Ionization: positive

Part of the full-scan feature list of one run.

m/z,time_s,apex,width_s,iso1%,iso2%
113.965,818,1.9e1,4,-,-
138.974,818,1.8e1,5,-,-
300.975,818,1.8e1,5,-,-
154.963,819,2.5e1,14,-,-
579.173,819,2.3e1,6,-,-
270.587,819,1.8e1,7,-,-
290.602,819,4.1e1,8,-,-
537.176,819,3.4e1,5,-,-
142.991,820,2.0e1,3,-,-
580.211,820,1.8e1,4,-,-
506.240,820,8.7e1,13,-,-
483.256,820,8.3e1,13,-,-
541.169,820,5.0e1,9,-,-
540.174,820,4.3e1,8,-,-
270.089,821,7.1e1,14,-,-
112.513,821,3.7e1,36,-,-
487.349,821,2.9e1,4,-,-
965.511,821,5.4e1,4,-,-
291.597,821,2.3e1,3,-,-
1021.433,821,2.2e1,10,-,-
607.166,821,2.2e1,5,-,-
184.981,822,6.7e1,12,-,-
100.010,822,2.6e1,13,-,-
542.183,822,2.0e1,4,-,-
277.214,823,2.3e1,4,-,-
448.236,823,5.3e1,7,-,-
987.487,823,2.5e1,3,-,-
466.251,824,6.7e1,5,-,-
302.969,824,5.9e1,6,-,-
290.601,824,4.6e1,8,-,-
966.512,824,2.1e1,3,-,-
376.308,825,5.4e1,7,-,-
112.511,825,3.5e1,5,-,-
165.987,825,2.8e1,6,-,-
336.320,826,7.7e1,8,-,-
987.462,826,2.6e1,6,-,-
140.990,826,4.7e1,12,-,-
113.009,826,3.8e1,5,-,-
241.875,826,2.0e1,4,-,-
448.236,827,5.3e1,7,-,-
223.981,827,3.4e1,6,-,-
536.166,827,2.7e1,7,-,-
304.969,827,2.5e1,5,-,-
507.239,827,2.3e1,4,-,-
142.989,827,2.2e1,8,-,-
524.359,828,7.0e1,6,-,-
517.358,828,2.8e1,4,-,-
484.253,828,2.4e1,4,-,-
578.179,829,5.4e1,11,-,-
223.987,829,4.1e1,4,-,-
271.087,829,3.5e1,18,-,-
509.271,829,2.8e1,5,-,-
158.961,829,2.2e1,4,-,-
538.176,829,1.8e1,5,-,-
280.255,830,2.8e1,6,-,-
491.263,830,2.8e1,2,-,-
165.990,830,2.2e1,4,-,-
466.248,830,6.5e1,10,-,-
101.068,830,3.2e1,34,-,-
525.372,830,2.4e1,7,-,-
429.306,831,5.3e1,5,-,-
417.230,831,4.3e1,18,-,-
1021.433,831,2.5e1,6,-,-
542.176,831,2.4e1,5,-,-
241.874,831,1.9e1,7,-,-
965.511,831,5.0e1,12,-,-
429.311,831,4.8e1,5,-,-
243.876,831,3.5e1,10,-,-
270.088,832,6.4e1,11,-,-
110.012,832,1.8e1,6,-,-
540.184,832,3.6e1,6,-,-
541.174,833,6.7e1,8,-,-
966.512,833,2.5e1,6,-,-
313.246,833,2.3e1,6,-,-
101.065,833,2.1e1,4,-,-
113.963,833,1.9e1,5,-,-
540.175,833,4.2e1,7,-,-
484.264,833,2.7e1,6,-,-
457.220,833,2.5e1,7,-,-
545.375,833,1.9e1,5,-,-
448.234,834,4.8e1,5,-,-
987.496,834,2.3e1,4,53,-
113.015,834,3.1e1,5,-,-
399.303,834,2.2e1,5,-,-
165.981,835,2.8e1,6,-,-
452.393,835,2.0e1,10,-,-
113.961,835,1.9e1,15,-,-
527.225,835,2.8e1,3,-,-
243.881,836,3.9e1,11,-,-
438.395,836,2.0e1,4,-,-
663.442,837,1.9e1,5,-,-
184.982,837,8.7e1,8,-,-
290.606,837,3.3e1,4,46,-
241.882,838,2.1e1,11,-,-
113.010,839,3.7e1,3,-,-
142.984,840,2.5e1,5,-,-
182.959,841,6.1e1,2,-,-
154.965,841,2.0e1,8,-,-
417.233,841,3.2e1,4,-,-
113.013,841,2.8e1,2,-,-
223.984,842,4.6e1,15,-,-
452.414,842,1.8e1,4,-,-
115.963,842,2.5e1,10,-,-
184.979,843,7.2e1,14,-,-
302.964,843,2.1e1,3,-,-
110.015,844,2.7e1,14,-,-
143.957,844,6.4e1,27,-,-
182.961,844,5.6e1,3,-,-
243.880,844,4.9e1,6,-,-
337.270,844,3.2e1,4,-,-
487.342,844,3.0e1,5,-,-
140.992,845,5.3e1,41,-,-
417.227,845,3.5e1,6,-,-
186.978,845,3.1e1,2,-,-
466.432,845,2.5e1,5,40,-
485.101,846,3.2e1,6,-,-
263.232,846,2.4e1,7,-,-
245.874,846,2.3e1,10,-,-
223.981,846,3.8e1,8,-,-
531.365,846,1.9e1,9,-,-
186.974,847,2.9e1,2,-,-
352.310,847,6.0e1,5,-,-
355.272,847,3.0e1,9,-,-
182.958,848,7.6e1,7,-,-
141.979,848,4.4e1,7,-,-
550.508,848,2.1e1,5,-,-
374.292,849,5.7e1,4,-,-
494.455,849,1.8e1,9,-,-
438.377,849,1.8e1,8,-,-
333.141,850,3.6e1,4,-,-
490.417,850,2.2e1,8,-,-
261.210,850,2.9e1,3,-,-
337.141,851,7.5e1,4,-,-
115.962,851,3.5e1,31,-,-
333.146,851,2.5e1,3,-,-
480.435,852,2.2e1,5,-,-
594.578,852,1.8e1,4,-,-
311.250,853,2.0e1,4,-,-
241.876,853,2.0e1,8,-,-
590.549,853,2.0e1,5,-,-
711.446,854,6.7e1,5,52,-
734.430,854,6.3e1,8,37,-
110.017,854,2.0e1,5,-,-
549.397,854,5.7e1,4,-,-
384.182,854,3.6e1,6,51,-
526.416,855,1.8e1,3,-,-
492.441,855,2.3e1,9,-,-
417.227,855,2.2e1,6,-,-
468.437,856,1.9e1,3,-,-
554.543,856,1.8e1,6,-,-
223.984,856,5.4e1,12,-,-
728.464,856,2.7e1,4,-,-
337.267,857,3.1e1,5,-,-
100.009,857,2.4e1,15,-,-
263.230,857,2.3e1,5,-,-
452.404,857,2.1e1,4,-,-
243.880,857,4.4e1,7,-,-
634.409,858,2.1e1,4,-,-
182.962,858,5.6e1,3,-,-
487.345,858,4.1e1,5,-,-
592.562,858,1.9e1,8,-,-
540.526,859,2.1e1,10,-,-
466.426,859,3.2e1,2,-,-
616.390,859,3.1e1,3,-,-
145.951,860,3.4e1,17,-,-
110.016,860,2.0e1,13,-,-
538.512,861,1.8e1,8,-,-
452.414,861,1.8e1,4,-,-
488.387,862,2.1e1,5,-,-
492.445,862,2.0e1,3,-,-
580.554,862,1.9e1,6,-,-
438.386,862,1.8e1,8,-,-
443.319,863,5.9e1,5,40,-
554.540,863,1.9e1,3,-,-
241.881,863,2.2e1,10,-,-
399.299,864,4.9e1,9,-,-
223.980,864,3.9e1,3,-,-
578.546,864,3.0e1,6,-,-
144.982,864,1.7e1,7,-,-
141.977,865,4.9e1,4,-,-
606.573,865,2.3e1,5,-,-
468.443,865,2.3e1,5,-,-
243.881,865,5.5e1,15,-,-
142.986,865,2.5e1,11,-,-
165.986,865,2.5e1,5,-,-
101.068,866,3.4e1,20,-,-
355.269,866,5.2e1,7,-,-
311.258,866,2.2e1,5,-,-
480.441,867,2.6e1,16,-,-
524.492,867,2.4e1,3,42,-
444.316,867,1.9e1,4,-,-
182.957,867,6.1e1,7,-,-
452.414,867,1.9e1,5,-,-
552.539,868,2.9e1,13,-,-
492.445,868,2.4e1,4,-,-
182.961,868,6.7e1,12,-,-
522.487,868,2.5e1,4,-,-
245.869,868,2.2e1,7,-,-
143.956,869,6.7e1,11,-,-
532.478,869,2.0e1,3,-,-
510.480,869,2.5e1,8,-,-
596.581,869,1.9e1,4,-,-
440.408,869,1.8e1,8,-,-
578.540,870,2.4e1,4,-,-
564.522,870,2.3e1,4,-,-
112.514,870,3.5e1,42,-,-
186.977,870,3.3e1,7,-,-
604.566,870,2.3e1,5,-,-
592.565,871,2.2e1,3,-,-
141.978,872,4.8e1,7,-,-
580.569,872,2.4e1,3,-,-
284.908,872,2.1e1,4,-,-
574.516,872,1.8e1,8,-,-
270.086,872,3.4e1,7,-,-
245.875,872,2.6e1,4,-,-
504.443,872,2.4e1,6,-,-
579.540,872,1.8e1,8,-,-
223.981,873,4.9e1,17,-,-
466.419,873,2.7e1,5,-,-
560.513,873,2.5e1,11,-,-
494.459,873,3.7e1,7,-,-
522.487,873,2.8e1,4,-,-
576.509,874,2.2e1,3,-,-
550.519,874,3.2e1,16,-,-
538.521,874,3.1e1,11,-,-
483.261,874,2.5e1,6,-,-
606.585,874,2.5e1,3,-,-
536.496,874,2.4e1,15,-,-
537.175,875,2.1e1,5,-,-
496.483,875,2.6e1,5,-,-
271.088,875,2.5e1,4,-,-
243.877,876,4.5e1,6,-,-
270.092,876,6.3e1,7,-,-
468.436,876,3.0e1,4,33,-
496.465,876,2.9e1,4,-,-
257.263,877,6.8e1,3,-,-
592.570,877,3.3e1,4,-,-
452.409,877,2.3e1,10,-,-
241.883,877,2.2e1,5,-,-
610.619,877,2.1e1,3,-,-
186.971,877,3.7e1,8,-,-
552.525,878,3.1e1,7,-,-
506.455,879,3.4e1,4,-,-
546.488,879,2.2e1,7,-,-
565.528,879,2.0e1,4,-,-
530.462,879,1.9e1,4,-,-
576.536,879,2.9e1,5,-,-
478.427,879,2.7e1,9,-,-
532.477,879,2.7e1,7,-,-
144.972,879,2.5e1,7,-,-
582.570,879,2.2e1,8,-,-
602.544,879,2.1e1,10,-,-
498.483,879,2.1e1,7,47,-
482.452,880,3.7e1,14,-,-
520.466,880,3.4e1,10,-,-
510.479,880,3.4e1,4,-,-
540.171,880,3.3e1,4,-,-
538.522,880,3.0e1,5,-,-
576.526,880,2.4e1,5,-,-
607.166,880,2.0e1,5,-,-
490.427,880,1.9e1,10,-,-
492.438,880,3.4e1,5,-,-
636.263,880,3.4e1,3,-,-
367.618,880,3.3e1,4,-,-
668.331,880,2.5e1,4,-,-
604.566,880,2.5e1,4,57,-
632.579,880,2.2e1,7,-,-
536.497,881,3.4e1,4,-,-
527.222,881,3.2e1,3,-,-
535.485,881,2.0e1,4,-,-
243.880,881,5.0e1,6,-,-
546.497,881,2.4e1,5,-,-
574.517,881,1.8e1,5,-,-
731.408,882,3.7e1,3,-,-
483.250,882,3.4e1,6,-,-
165.981,882,2.3e1,8,-,-
494.457,882,3.8e1,8,-,-
468.443,883,3.7e1,11,-,-
578.549,883,3.4e1,4,-,-
534.486,883,3.2e1,4,-,-
271.084,883,3.2e1,13,-,-
616.565,883,2.1e1,6,-,-
270.591,883,2.0e1,9,-,-
608.584,883,2.8e1,13,-,-
538.513,883,2.7e1,4,-,-
545.397,883,1.9e1,6,-,-
595.585,884,1.9e1,5,-,-
506.455,884,3.9e1,4,-,-
552.527,884,3.8e1,4,-,-
580.564,884,3.8e1,11,-,-
566.544,885,3.6e1,3,56,-
588.521,885,2.6e1,4,-,-
581.555,885,2.3e1,11,-,-
483.454,885,2.3e1,4,-,-
271.087,885,4.2e1,14,-,-
101.071,885,3.1e1,7,-,-
484.459,885,2.5e1,3,-,-
270.088,886,7.2e1,25,-,-
532.462,886,3.7e1,10,-,-
536.509,886,3.6e1,5,-,-
466.421,886,2.4e1,6,-,-
648.626,886,2.2e1,6,-,-
466.249,886,7.5e1,23,-,-
646.609,886,2.2e1,4,-,-
290.600,887,2.3e1,7,39,-
563.520,887,2.2e1,5,-,-
524.496,887,3.9e1,12,-,-
538.522,887,3.8e1,5,-,-
526.515,887,3.3e1,3,-,-
590.545,887,3.1e1,13,47,-
662.640,887,2.7e1,5,-,-
672.614,887,1.9e1,11,-,-
448.243,888,8.1e1,33,-,-
520.465,888,4.6e1,4,-,-
527.221,888,4.1e1,5,-,-
554.539,888,3.3e1,5,-,-
620.578,888,3.2e1,4,-,-
616.568,888,3.0e1,3,-,-
553.529,888,2.4e1,6,-,-
354.334,888,3.0e1,6,-,-
602.544,888,2.6e1,4,-,-
639.110,888,2.2e1,5,-,-
518.455,889,3.6e1,9,-,-
376.299,889,3.0e1,6,-,-
558.495,889,2.6e1,5,-,-
138.969,889,2.3e1,7,-,-
600.537,889,2.1e1,4,-,-
965.526,889,1.9e1,5,-,-
482.458,889,3.7e1,4,-,-
608.594,889,3.1e1,4,-,-
551.521,889,1.8e1,4,-,-
144.978,890,2.6e1,9,-,-
618.585,890,4.4e1,4,-,-
620.588,890,4.1e1,7,-,-
582.575,890,3.9e1,6,-,-
508.258,890,2.4e1,3,-,-
541.176,891,5.8e1,5,-,-
480.436,891,4.2e1,8,-,-
498.482,891,3.0e1,5,-,-
596.592,891,2.9e1,17,-,-
676.664,891,2.8e1,5,-,-
607.584,891,2.2e1,7,-,-
101.067,891,3.5e1,8,-,-
618.570,891,3.4e1,5,-,-
616.555,891,2.7e1,4,-,-
507.452,891,2.2e1,6,-,-
564.525,892,5.4e1,3,-,-
484.468,892,3.1e1,7,-,-
544.468,892,2.9e1,14,-,-
639.101,892,2.9e1,6,-,-
523.484,892,2.7e1,5,-,-
575.514,892,2.2e1,6,-,-
572.511,892,2.0e1,5,-,-
140.989,892,5.6e1,9,-,-
630.578,892,3.0e1,4,-,-
549.496,892,2.3e1,8,-,-
537.168,892,2.0e1,3,-,-
535.496,892,1.9e1,4,-,-
492.439,893,3.8e1,7,-,-
501.368,893,3.5e1,5,-,-
554.544,893,3.2e1,2,-,-
646.608,893,2.8e1,3,-,-
567.546,893,2.1e1,9,-,-
504.437,893,3.0e1,6,-,-
452.403,893,1.9e1,7,-,-
143.956,894,8.1e1,19,-,-
540.534,894,4.4e1,2,-,-
498.486,894,4.2e1,9,-,-
245.879,894,3.3e1,3,-,-
483.252,894,3.2e1,10,-,-
577.528,894,2.3e1,5,-,-
595.570,894,2.3e1,6,-,-
243.878,895,7.2e1,18,-,-
466.248,895,7.0e1,12,-,-
548.502,895,4.4e1,18,-,-
618.576,895,4.4e1,5,-,-
484.476,895,3.4e1,3,-,-
302.977,895,2.3e1,4,-,-
183.961,895,2.1e1,4,-,-
553.545,895,2.0e1,5,-,-
595.198,895,1.8e1,5,-,-
531.429,895,1.7e1,6,-,-
660.624,895,3.1e1,9,-,-
508.467,896,5.7e1,13,-,-
550.521,896,4.9e1,18,-,-
580.561,896,4.4e1,6,-,-
523.494,896,2.5e1,7,-,-
101.503,896,2.2e1,4,-,-
578.547,896,6.8e1,8,-,-
638.643,896,2.8e1,4,-,-
466.417,896,2.7e1,3,-,-
572.504,896,2.4e1,5,-,-
632.590,897,3.5e1,6,-,-
507.457,897,2.5e1,3,-,-
146.979,897,2.3e1,4,-,-
605.561,897,2.3e1,4,-,-
500.490,897,2.2e1,4,-,-
490.421,897,2.2e1,4,-,-
526.513,897,3.9e1,5,-,-
535.487,897,2.5e1,4,-,-
